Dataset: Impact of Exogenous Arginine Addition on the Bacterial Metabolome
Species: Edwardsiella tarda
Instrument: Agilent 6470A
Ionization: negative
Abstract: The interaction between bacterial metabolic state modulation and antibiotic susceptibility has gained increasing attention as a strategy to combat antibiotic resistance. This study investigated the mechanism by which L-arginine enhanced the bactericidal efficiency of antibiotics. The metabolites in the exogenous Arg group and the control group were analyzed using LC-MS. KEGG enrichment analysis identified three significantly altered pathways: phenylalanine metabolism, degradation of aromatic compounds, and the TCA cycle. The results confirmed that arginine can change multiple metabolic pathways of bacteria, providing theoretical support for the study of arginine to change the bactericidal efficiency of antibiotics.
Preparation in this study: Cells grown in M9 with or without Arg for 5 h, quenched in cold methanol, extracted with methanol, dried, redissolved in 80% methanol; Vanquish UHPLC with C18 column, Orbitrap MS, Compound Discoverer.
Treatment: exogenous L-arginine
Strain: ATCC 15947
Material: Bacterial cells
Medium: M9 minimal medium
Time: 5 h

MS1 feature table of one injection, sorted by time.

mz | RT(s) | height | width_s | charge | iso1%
311.1861 | 425 | 4.7e5 | 3 | - | -
221.1306 | 426 | 1.6e6 | 4 | - | -
249.1129 | 427 | 2.1e6 | 4 | - | -
339.1566 | 427 | 4.9e5 | 2 | - | -
453.2257 | 427 | 4.6e5 | 11 | - | -
213.1490 | 427 | 3.1e6 | 4 | 1 | 12
281.1366 | 427 | 1.3e6 | 4 | - | -
480.2729 | 428 | 9.9e5 | 9 | - | -
251.2014 | 428 | 5.1e5 | 4 | - | -
295.1910 | 428 | 4.9e5 | 3 | - | -
363.1788 | 428 | 4.6e5 | 3 | - | -
451.2828 | 429 | 1.1e6 | 17 | 1 | 28
241.1805 | 429 | 1.1e6 | 5 | - | -
543.2963 | 429 | 1.0e6 | 4 | - | -
293.1393 | 430 | 4.8e5 | 3 | - | -
313.0782 | 430 | 8.9e5 | 5 | - | -
243.1961 | 430 | 4.9e5 | 8 | - | -
238.9312 | 431 | 1.6e6 | 105 | - | -
287.1216 | 431 | 1.4e6 | 5 | - | -
396.2419 | 431 | 6.6e5 | 4 | - | -
498.2892 | 431 | 2.4e6 | 6 | 1 | 27
394.1995 | 431 | 1.1e6 | 4 | - | -
113.0069 | 431 | 9.3e5 | 19 | - | -
208.0973 | 432 | 9.6e5 | 4 | - | -
327.2174 | 433 | 9.9e5 | 5 | - | -
395.2041 | 433 | 5.0e5 | 4 | - | -
237.1162 | 433 | 4.6e5 | 5 | - | -
420.2131 | 433 | 9.5e5 | 4 | - | -
112.9793 | 433 | 4.7e5 | 5 | - | -
115.9234 | 433 | 4.5e5 | 11 | - | -
112.9633 | 434 | 8.2e5 | 15 | - | -
337.1184 | 434 | 5.1e5 | 5 | - | -
435.2511 | 434 | 1.8e6 | 143 | - | -
534.2448 | 434 | 1.7e6 | 5 | 1 | 30
385.9384 | 434 | 6.8e5 | 90 | - | -
602.2328 | 434 | 5.7e5 | 4 | - | -
263.1439 | 434 | 5.6e5 | 5 | - | -
418.9745 | 434 | 5.2e5 | 5 | - | -
378.9181 | 435 | 3.6e6 | 108 | - | -
306.9188 | 435 | 1.8e6 | 113 | - | -
311.2227 | 435 | 5.1e5 | 7 | - | -
374.9062 | 436 | 1.1e6 | 86 | - | -
288.0851 | 436 | 1.6e6 | 4 | - | -
334.0907 | 436 | 1.3e6 | 4 | - | -
277.1806 | 436 | 1.2e6 | 4 | - | -
356.0725 | 436 | 1.1e6 | 4 | - | -
345.1680 | 436 | 4.7e5 | 3 | - | -
339.1664 | 437 | 1.0e6 | 41 | - | -
424.0600 | 437 | 4.6e5 | 2 | - | -
463.3003 | 437 | 4.6e5 | 6 | - | -
185.0774 | 439 | 6.1e5 | 3 | - | -
478.2572 | 439 | 5.6e5 | 5 | - | -
282.9809 | 439 | 4.5e5 | 7 | - | -
407.2799 | 439 | 5.4e5 | 4 | - | -
198.9309 | 440 | 2.3e6 | 143 | - | -
160.9757 | 440 | 2.1e6 | 130 | - | -
514.8927 | 440 | 1.4e6 | 105 | - | -
724.8736 | 440 | 5.2e5 | 83 | - | -
467.2789 | 440 | 1.4e6 | 4 | - | -
112.9796 | 440 | 4.8e5 | 7 | - | -
492.2730 | 441 | 1.1e6 | 5 | 1 | 26
599.2582 | 442 | 1.5e6 | 14 | 1 | 27
247.1699 | 442 | 1.3e6 | 4 | - | -
465.2886 | 443 | 2.0e6 | 16 | 1 | 16
446.9055 | 443 | 2.0e6 | 108 | - | -
113.9877 | 443 | 1.8e6 | 138 | - | -
482.2883 | 443 | 1.5e6 | 7 | 1 | 27
295.2638 | 443 | 1.4e6 | 16 | 1 | 23
239.0668 | 443 | 9.0e5 | 4 | - | -
277.1442 | 443 | 1.6e6 | 6 | - | -
271.1912 | 444 | 9.6e5 | 4 | - | -
329.1755 | 444 | 8.0e5 | 4 | - | -
667.2461 | 444 | 7.5e5 | 15 | - | -
387.2861 | 445 | 1.4e6 | 4 | 1 | 21
438.2343 | 445 | 9.9e5 | 12 | - | -
265.1478 | 445 | 6.0e5 | 7 | - | -
145.9224 | 445 | 4.9e5 | 76 | - | -
494.2884 | 446 | 1.8e6 | 5 | 1 | 30
432.3326 | 446 | 6.0e5 | 9 | - | -
265.1594 | 446 | 4.9e5 | 5 | - | -
588.8977 | 447 | 2.0e6 | 105 | - | -
215.1646 | 447 | 2.0e6 | 4 | - | -
132.8665 | 447 | 1.2e6 | 77 | - | -
173.9252 | 447 | 1.1e6 | 86 | - | -
113.0061 | 447 | 9.1e5 | 6 | - | -
283.1525 | 447 | 9.0e5 | 4 | - | -
532.1902 | 447 | 8.8e5 | 5 | - | -
330.7615 | 447 | 6.3e5 | 4 | - | -
328.7637 | 447 | 5.8e5 | 4 | - | -
464.2025 | 448 | 2.7e6 | 4 | 1 | 23
199.1695 | 448 | 1.2e6 | 4 | - | -
600.1782 | 448 | 4.7e5 | 5 | - | -
650.8686 | 448 | 5.7e5 | 90 | - | -
115.9238 | 448 | 5.0e5 | 37 | - | -
520.9097 | 449 | 3.2e6 | 106 | - | -
267.1964 | 449 | 2.1e6 | 4 | 1 | 17
300.2540 | 449 | 1.6e6 | 4 | 1 | 18
112.9621 | 449 | 9.3e5 | 12 | - | -
146.9964 | 449 | 5.9e5 | 91 | - | -
368.2414 | 449 | 5.1e5 | 4 | - | -
115.8965 | 449 | 4.5e5 | 44 | - | -
582.8807 | 449 | 9.2e5 | 104 | - | -
328.2124 | 450 | 6.7e5 | 5 | - | -
134.8637 | 451 | 7.1e5 | 76 | - | -
335.2225 | 451 | 5.2e5 | 4 | - | -
249.9634 | 452 | 1.1e6 | 110 | - | -
427.2097 | 452 | 7.6e5 | 5 | - | -
311.2226 | 453 | 8.7e5 | 6 | - | -
463.2464 | 454 | 6.5e5 | 13 | - | -
112.9797 | 454 | 5.3e5 | 16 | - | -
337.1993 | 455 | 1.9e6 | 4 | 1 | 20
508.2674 | 455 | 1.1e6 | 7 | 1 | 33
405.1865 | 455 | 5.6e5 | 4 | - | -
450.2709 | 455 | 2.7e6 | 6 | 1 | 22
284.2228 | 455 | 2.4e6 | 5 | 1 | 19
269.1545 | 455 | 1.3e6 | 4 | - | -
329.1755 | 455 | 1.1e6 | 5 | 1 | 22
183.1745 | 455 | 6.2e5 | 5 | - | -
373.0446 | 456 | 7.8e5 | 4 | 1 | 30
552.2190 | 457 | 3.9e6 | 6 | 1 | 23
642.1889 | 457 | 8.8e5 | 6 | 1 | 29
574.2010 | 457 | 8.2e5 | 6 | 1 | 27
620.2070 | 457 | 7.3e5 | 5 | - | -
536.2165 | 457 | 5.1e5 | 5 | - | -
600.1780 | 458 | 1.0e6 | 4 | - | -
199.1695 | 458 | 9.2e5 | 5 | - | -
496.1405 | 458 | 4.8e5 | 4 | - | -
532.1902 | 458 | 1.8e6 | 4 | 1 | 19
465.2618 | 458 | 1.7e6 | 11 | 1 | 22
668.1659 | 458 | 4.9e5 | 3 | - | -
113.0065 | 460 | 8.7e5 | 13 | - | -
440.2414 | 460 | 3.2e6 | 5 | 1 | 21
112.9633 | 460 | 6.6e5 | 5 | - | -
508.2290 | 460 | 4.6e5 | 5 | - | -
300.2540 | 461 | 1.6e6 | 4 | 1 | 18
368.2413 | 461 | 4.5e5 | 4 | - | -
256.1914 | 462 | 2.5e6 | 4 | 1 | 14
324.1786 | 462 | 6.2e5 | 4 | - | -
453.2620 | 462 | 5.5e5 | 13 | - | -
626.1938 | 463 | 2.8e6 | 5 | 1 | 26
694.1817 | 463 | 1.4e6 | 4 | 1 | 27
522.1559 | 463 | 1.3e6 | 4 | 1 | 34
105.5577 | 463 | 1.1e6 | 4 | - | -
480.1895 | 463 | 1.0e6 | 4 | 1 | 25
762.1695 | 463 | 6.4e5 | 4 | - | -
105.5600 | 463 | 4.9e5 | 4 | - | -
620.1774 | 463 | 4.7e5 | 4 | - | -
552.1905 | 463 | 4.6e5 | 4 | - | -
453.9258 | 464 | 4.5e5 | 86 | - | -
427.2094 | 464 | 1.2e6 | 5 | 1 | 22
478.2568 | 464 | 7.4e5 | 5 | - | -
479.0159 | 464 | 5.4e5 | 5 | - | -
584.2839 | 466 | 1.1e6 | 5 | 1 | 31
285.2068 | 466 | 6.2e5 | 5 | - | -
362.9406 | 467 | 6.5e5 | 92 | - | -
165.0398 | 468 | 1.6e6 | 5 | - | -
112.9633 | 469 | 7.1e5 | 14 | - | -
339.2147 | 470 | 1.3e6 | 5 | 1 | 18
451.2824 | 470 | 9.8e5 | 15 | 1 | 29
294.9530 | 470 | 7.9e5 | 99 | - | -
521.2130 | 470 | 9.0e5 | 5 | 1 | 26
112.9866 | 471 | 3.7e6 | 7 | - | -
410.2310 | 472 | 1.5e6 | 4 | 1 | 16
199.1695 | 472 | 6.6e5 | 5 | - | -
293.1791 | 472 | 5.7e5 | 7 | - | -
435.1756 | 473 | 8.1e5 | 5 | - | -
552.1885 | 473 | 7.4e5 | 5 | - | -
548.1772 | 473 | 5.5e5 | 5 | - | -
423.2511 | 473 | 5.3e5 | 5 | - | -
105.5578 | 474 | 2.5e6 | 5 | - | -
522.1558 | 474 | 2.3e6 | 5 | 1 | 33
694.1815 | 474 | 1.9e6 | 5 | 1 | 27
480.1894 | 474 | 1.9e6 | 5 | 1 | 26
845.4711 | 474 | 1.3e6 | 4 | 1 | 49
105.5600 | 474 | 1.2e6 | 5 | - | -
762.1693 | 474 | 1.0e6 | 5 | 1 | 31
419.6498 | 474 | 1.0e6 | 4 | - | -
867.4530 | 474 | 9.9e5 | 4 | 1 | 34
424.8386 | 474 | 9.8e5 | 4 | - | -
196.0371 | 474 | 6.7e5 | 4 | - | -
620.1760 | 474 | 5.6e5 | 5 | - | -
830.1566 | 474 | 5.3e5 | 5 | - | -
576.1637 | 474 | 5.2e5 | 5 | - | -
105.8084 | 474 | 4.7e5 | 5 | - | -
436.2457 | 475 | 5.4e5 | 4 | - | -
411.3337 | 475 | 1.3e6 | 4 | 1 | 27
602.2322 | 475 | 1.2e6 | 4 | 1 | 26
391.2333 | 475 | 5.7e5 | 7 | - | -
670.2199 | 475 | 5.1e5 | 5 | - | -
379.1887 | 479 | 1.4e6 | 7 | 1 | 21
276.1601 | 479 | 1.1e6 | 5 | 1 | 22
385.1275 | 481 | 1.2e6 | 5 | 1 | 15
453.1147 | 481 | 7.9e5 | 6 | - | -
113.0074 | 481 | 7.7e5 | 7 | - | -
521.1020 | 481 | 5.7e5 | 5 | - | -
397.1380 | 482 | 3.2e6 | 8 | 1 | 23
478.2569 | 482 | 7.6e5 | 5 | 1 | 25
411.2150 | 482 | 7.2e5 | 5 | - | -
435.1761 | 482 | 5.6e5 | 6 | - | -
410.2309 | 483 | 2.8e6 | 4 | 1 | 22
656.8856 | 483 | 1.0e6 | 99 | - | -
416.3377 | 483 | 5.3e5 | 4 | - | -
521.2127 | 484 | 1.2e6 | 5 | 1 | 22
391.2849 | 486 | 1.1e6 | 4 | 1 | 22
226.9654 | 487 | 1.4e6 | 99 | 1 | 14
537.2942 | 488 | 1.7e6 | 5 | - | -
268.1466 | 488 | 1.0e6 | 6 | - | -
178.9622 | 488 | 8.7e5 | 99 | - | -
654.2876 | 488 | 5.7e5 | 5 | 1 | 32
436.2459 | 488 | 2.9e6 | 6 | 1 | 27
518.2499 | 488 | 5.6e5 | 8 | - | -
450.2254 | 488 | 5.0e5 | 5 | - | -
395.1050 | 488 | 4.6e5 | 6 | - | -
401.1221 | 489 | 1.9e6 | 6 | 1 | 17
469.1093 | 489 | 1.2e6 | 6 | 1 | 19
379.1886 | 489 | 1.9e6 | 6 | 1 | 23
537.0973 | 489 | 7.4e5 | 6 | - | -
423.2151 | 490 | 5.3e5 | 8 | - | -
365.1397 | 490 | 4.7e5 | 8 | - | -
158.9775 | 491 | 2.2e6 | 136 | - | -
556.2892 | 491 | 6.4e5 | 5 | 1 | 32
529.1793 | 492 | 1.5e6 | 5 | 1 | 22
415.1285 | 492 | 8.7e5 | 8 | 1 | 28
597.1673 | 492 | 7.8e5 | 5 | - | -
112.9876 | 492 | 3.2e6 | 2 | - | -
112.9895 | 492 | 1.0e6 | 3 | - | -
496.2676 | 492 | 9.6e5 | 5 | - | -
271.2274 | 494 | 1.1e6 | 4 | - | -
106.0614 | 494 | 2.8e6 | 3 | - | -
265.1306 | 495 | 3.1e6 | 8 | - | -
696.1969 | 495 | 3.1e6 | 8 | - | -
764.1853 | 495 | 1.4e6 | 8 | - | -
133.9223 | 495 | 1.2e6 | 115 | - | -
832.1721 | 495 | 6.6e5 | 8 | - | -
747.4129 | 495 | 4.7e5 | 3 | - | -
622.1914 | 496 | 1.3e6 | 8 | - | -
550.1918 | 496 | 1.0e6 | 6 | - | -
483.2073 | 496 | 8.4e5 | 7 | - | -
690.1803 | 496 | 7.8e5 | 7 | - | -
618.1791 | 496 | 6.3e5 | 7 | - | -
421.6443 | 496 | 2.9e6 | 3 | - | -
426.8743 | 496 | 2.9e6 | 3 | - | -
115.9216 | 496 | 1.1e6 | 2 | - | -
1075.4466 | 496 | 8.2e5 | 5 | 1 | 51
428.2552 | 496 | 7.5e5 | 4 | - | -
422.6369 | 496 | 6.0e5 | 5 | - | -
508.1985 | 496 | 5.4e5 | 6 | - | -
646.1686 | 496 | 4.9e5 | 5 | - | -
636.2603 | 496 | 4.7e5 | 10 | - | -
554.2038 | 497 | 2.2e6 | 6 | - | -
1296.7391 | 497 | 1.5e6 | 3 | 1 | 66
484.2002 | 497 | 1.5e6 | 6 | - | -
311.2009 | 497 | 1.4e6 | 5 | 1 | 26
123.0584 | 497 | 1.0e6 | 6 | - | -
347.1707 | 497 | 9.4e5 | 3 | - | -
522.1776 | 497 | 7.4e5 | 4 | - | -
818.4596 | 497 | 7.1e5 | 5 | - | -
492.0286 | 497 | 5.8e5 | 6 | - | -
113.0231 | 497 | 5.3e5 | 90 | - | -
564.1653 | 497 | 5.1e5 | 6 | - | -
115.0388 | 497 | 5.0e5 | 79 | - | -
123.0613 | 497 | 4.7e5 | 6 | - | -
939.4721 | 497 | 3.9e6 | 4 | 1 | 49
482.2507 | 497 | 3.5e6 | 5 | 1 | 24
106.3124 | 497 | 3.4e6 | 5 | - | -
1274.7576 | 497 | 2.8e6 | 3 | 1 | 59
425.2835 | 497 | 2.7e6 | 4 | - | -
425.0888 | 497 | 2.0e6 | 5 | - | -
578.1795 | 497 | 1.6e6 | 6 | 1 | 32
509.2223 | 497 | 1.5e6 | 5 | - | -
1318.7217 | 497 | 1.1e6 | 3 | 1 | 79
106.3146 | 497 | 1.1e6 | 4 | - | -
212.3756 | 497 | 5.0e5 | 3 | - | -
1386.7071 | 497 | 4.8e5 | 3 | 1 | 82
482.2047 | 497 | 3.7e6 | 6 | - | -
214.0477 | 497 | 3.3e6 | 5 | 1 | 8
421.6401 | 497 | 2.6e6 | 2 | - | -
426.8782 | 497 | 2.5e6 | 2 | - | -
1007.4594 | 497 | 1.7e6 | 5 | 1 | 50
196.0371 | 497 | 1.6e6 | 5 | - | -
425.4051 | 497 | 1.5e6 | 5 | - | -
224.8073 | 497 | 6.9e5 | 3 | - | -
536.2307 | 497 | 6.7e5 | 3 | - | -
427.8885 | 497 | 5.3e5 | 5 | - | -
498.2834 | 497 | 5.3e5 | 3 | - | -
106.5628 | 497 | 4.9e5 | 5 | - | -
538.2253 | 497 | 4.5e5 | 3 | - | -
495.2415 | 498 | 7.8e5 | 6 | - | -
106.3159 | 498 | 5.4e5 | 5 | - | -
582.2785 | 498 | 5.2e5 | 4 | - | -
448.2450 | 499 | 9.2e5 | 14 | - | -
438.2621 | 499 | 2.6e6 | 4 | 1 | 21
311.1836 | 499 | 2.0e6 | 4 | 1 | 16
697.2010 | 499 | 9.5e5 | 8 | - | -
555.2096 | 499 | 5.1e5 | 6 | - | -
115.8974 | 499 | 4.8e5 | 5 | - | -
537.2938 | 499 | 3.1e6 | 5 | 1 | 27
765.1880 | 499 | 6.3e5 | 7 | - | -
504.2345 | 500 | 6.8e5 | 8 | - | -
500.2767 | 500 | 4.8e5 | 4 | - | -
654.2873 | 501 | 8.4e5 | 4 | 1 | 41
543.3197 | 501 | 1.7e6 | 5 | 1 | 31
505.2184 | 501 | 8.7e5 | 5 | - | -
544.2665 | 501 | 6.6e5 | 6 | - | -
102.9555 | 502 | 7.8e5 | 9 | - | -
112.9632 | 502 | 4.7e5 | 7 | - | -
378.9177 | 502 | 2.3e6 | 9 | - | -
416.3379 | 502 | 6.9e5 | 5 | 1 | 32
597.1675 | 502 | 6.2e5 | 5 | - | -
477.2731 | 502 | 5.5e5 | 5 | 1 | 33
680.3028 | 502 | 5.0e5 | 5 | - | -
539.2730 | 502 | 4.9e5 | 8 | - | -
556.2891 | 503 | 1.2e6 | 5 | 1 | 28
529.1797 | 503 | 1.0e6 | 5 | 1 | 23
112.9890 | 503 | 8.2e5 | 6 | - | -
362.9406 | 503 | 5.0e5 | 8 | - | -
271.2275 | 504 | 7.0e5 | 5 | - | -
249.9632 | 504 | 6.9e5 | 9 | - | -
310.9306 | 504 | 2.5e6 | 8 | 1 | 7
158.9774 | 504 | 2.2e6 | 7 | 1 | 12
129.9745 | 504 | 1.6e6 | 10 | - | -
226.9653 | 504 | 1.4e6 | 8 | - | -
306.9185 | 504 | 8.1e5 | 7 | - | -
294.9528 | 504 | 7.1e5 | 7 | - | -
374.9062 | 504 | 5.8e5 | 7 | - | -
582.3048 | 505 | 8.5e5 | 6 | - | -
496.2676 | 505 | 2.1e6 | 7 | 1 | 24
559.3140 | 505 | 9.7e5 | 5 | - | -
481.2690 | 505 | 7.7e5 | 4 | - | -
480.2729 | 505 | 6.4e5 | 5 | - | -
607.1848 | 506 | 2.5e6 | 6 | 1 | 32
579.2686 | 506 | 1.2e6 | 9 | - | -
117.9273 | 507 | 3.8e6 | 11 | - | -
696.1967 | 507 | 2.4e6 | 4 | 1 | 33
764.1850 | 507 | 1.1e6 | 5 | - | -
118.9255 | 507 | 1.0e6 | 12 | - | -
622.1910 | 507 | 7.0e5 | 6 | - | -
507.2832 | 507 | 5.9e5 | 4 | - | -
522.2836 | 507 | 1.3e6 | 4 | - | -
123.0584 | 507 | 6.7e5 | 7 | - | -
115.8960 | 507 | 5.7e5 | 10 | - | -
130.9147 | 507 | 5.4e5 | 10 | - | -
576.1855 | 507 | 5.2e5 | 3 | - | -
482.2042 | 508 | 2.6e6 | 5 | - | -
116.9040 | 508 | 4.9e5 | 10 | - | -
227.1367 | 508 | 4.6e5 | 3 | - | -
939.4715 | 508 | 2.7e6 | 4 | 1 | 55
509.2220 | 508 | 1.6e6 | 6 | - | -
554.2038 | 508 | 1.5e6 | 5 | - | -
1007.4580 | 508 | 1.0e6 | 4 | 1 | 43
578.1790 | 508 | 9.9e5 | 7 | - | -
484.2005 | 508 | 9.7e5 | 4 | - | -
1318.7189 | 508 | 9.3e5 | 2 | 1 | 89
106.5628 | 508 | 5.7e5 | 5 | - | -
1296.7378 | 509 | 1.6e6 | 3 | 1 | 78
489.2723 | 509 | 5.2e5 | 4 | - | -
818.4587 | 509 | 5.5e5 | 5 | - | -
106.3146 | 510 | 1.6e6 | 5 | - | -
134.8933 | 510 | 1.5e6 | 3 | - | -
522.1775 | 510 | 1.3e6 | 4 | - | -
212.3754 | 510 | 8.4e5 | 3 | - | -
140.0104 | 510 | 7.9e5 | 5 | - | -
423.6723 | 510 | 7.8e5 | 5 | - | -
136.8904 | 510 | 6.0e5 | 3 | - | -
1344.7331 | 510 | 5.8e5 | 4 | - | -
106.5648 | 510 | 5.5e5 | 4 | - | -
166.0263 | 510 | 5.3e5 | 5 | - | -
418.9951 | 510 | 5.3e5 | 6 | - | -
212.3813 | 510 | 5.0e5 | 3 | - | -
635.2604 | 510 | 1.5e6 | 10 | - | -
109.2422 | 510 | 1.3e6 | 3 | - | -
224.8056 | 510 | 1.2e6 | 5 | - | -
564.2563 | 510 | 9.4e5 | 5 | - | -
498.2824 | 510 | 7.7e5 | 3 | - | -
130.9703 | 510 | 6.7e5 | 6 | - | -
106.3159 | 510 | 6.0e5 | 4 | - | -
426.4127 | 510 | 5.8e5 | 2 | - | -
218.8795 | 510 | 5.8e5 | 4 | - | -
1322.7528 | 511 | 1.3e6 | 4 | 1 | 67
112.8188 | 511 | 1.2e6 | 5 | - | -
880.4950 | 511 | 9.6e5 | 4 | - | -
100.9246 | 511 | 4.9e5 | 51 | - | -
214.0477 | 511 | 3.2e6 | 6 | - | -
454.1476 | 511 | 1.3e6 | 3 | - | -
425.0989 | 511 | 1.2e6 | 4 | - | -
448.4120 | 511 | 9.2e5 | 3 | - | -
113.0668 | 511 | 5.6e5 | 4 | - | -
117.9272 | 511 | 3.9e6 | 6 | - | -
112.8163 | 511 | 3.5e6 | 5 | - | -
1326.7872 | 511 | 2.7e6 | 3 | 1 | 59
965.4863 | 511 | 1.4e6 | 5 | 1 | 45
1352.8030 | 511 | 1.1e6 | 2 | - | -
106.0661 | 511 | 8.5e5 | 3 | - | -
1348.7686 | 511 | 8.2e5 | 3 | 1 | 92
466.2566 | 511 | 7.5e5 | 5 | - | -
548.1925 | 511 | 6.9e5 | 3 | - | -
449.6312 | 511 | 6.9e5 | 3 | - | -
100.1710 | 511 | 6.5e5 | 3 | - | -
463.2815 | 511 | 6.3e5 | 5 | - | -
170.9863 | 511 | 4.5e5 | 10 | - | -
